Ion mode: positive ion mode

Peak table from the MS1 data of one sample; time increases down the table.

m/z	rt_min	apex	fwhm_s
366.984	1.80	1.3e2	5
308.978	1.80	6.8e1	8
368.978	1.80	4.9e1	6
419.018	1.80	4.1e1	4
414.856	1.80	3.8e1	6
218.968	1.81	1.0e2	7
411.013	1.81	8.2e1	6
385.129	1.81	6.0e1	3
307.988	1.81	5.8e1	5
319.991	1.81	4.9e1	4
419.854	1.81	4.2e1	3
581.944	1.81	4.1e1	5
290.976	1.82	9.9e1	6
305.993	1.82	8.3e1	5
143.998	1.82	5.2e1	4
422.861	1.82	4.9e1	5
420.864	1.83	6.7e1	7
322.994	1.83	5.8e1	6
482.109	1.83	5.5e1	6
308.085	1.84	1.9e2	3
484.115	1.84	1.6e2	4
165.054	1.84	1.4e2	5
285.978	1.84	1.1e2	5
219.972	1.84	8.7e1	6
257.005	1.84	8.5e1	5
220.961	1.84	8.0e1	7
418.865	1.84	6.9e1	7
538.129	1.84	6.0e1	3
226.988	1.84	5.2e1	7
466.928	1.84	4.6e1	5
535.882	1.84	3.7e1	6
294.977	1.84	1.5e2	5
241.154	1.84	9.0e1	15
136.076	1.84	7.0e1	5
143.996	1.84	6.9e1	7
418.857	1.84	6.2e1	5
344.910	1.84	3.9e1	4
461.895	1.84	3.9e1	7
213.977	1.85	1.9e2	5
322.989	1.85	6.3e1	5
461.883	1.85	5.0e1	5
362.003	1.85	4.8e1	4
417.861	1.85	4.4e1	7
247.128	1.85	4.2e1	7
199.942	1.85	3.9e1	4
114.957	1.87	3.9e1	4
147.938	1.89	6.2e1	7
170.046	1.89	4.5e1	5
149.933	1.89	5.1e1	24
362.087	1.89	4.3e1	3
177.054	1.90	4.5e1	25
147.941	1.92	5.2e1	5
268.104	1.93	1.6e2	4
139.986	1.93	6.1e1	6
125.969	1.93	4.1e1	4
138.091	1.94	1.6e2	6
297.165	1.95	7.1e1	3
210.061	1.95	1.8e2	3
160.080	1.95	1.7e2	3
372.116	1.95	1.6e2	3
428.032	1.95	1.4e2	4
192.052	1.95	1.4e2	3
505.995	1.95	1.3e2	3
425.027	1.95	1.1e2	4
430.028	1.95	7.4e1	4
265.980	1.95	7.0e1	4
308.090	1.95	4.3e1	7
147.050	1.98	1.0e2	5
152.058	2.00	4.6e1	5
281.052	2.00	4.3e1	8
241.155	2.02	6.7e1	9
140.035	2.03	8.6e1	4
178.990	2.04	3.9e1	11
380.845	2.04	3.7e1	4
140.995	2.05	1.5e2	40
147.933	2.05	4.8e1	9
154.966	2.06	5.8e1	4
139.988	2.06	7.6e1	15
128.952	2.08	6.3e1	36
384.838	2.08	3.9e1	6
186.983	2.09	9.9e1	4
185.988	2.09	5.4e1	10
229.151	2.09	4.8e1	11
114.960	2.10	7.2e1	38
380.837	2.14	3.7e1	11
386.928	2.15	8.9e1	4
374.904	2.15	6.6e1	3
147.953	2.16	9.7e1	4
240.928	2.16	6.9e1	4
163.991	2.16	6.8e1	5
247.925	2.16	5.9e1	4
169.969	2.16	4.7e1	4
277.962	2.16	4.1e1	4
142.998	2.17	1.4e2	5
340.926	2.17	1.2e2	4
241.934	2.17	1.1e2	6
382.934	2.17	9.1e1	2
124.983	2.17	9.0e1	5
381.925	2.17	9.0e1	3
286.938	2.17	8.4e1	4
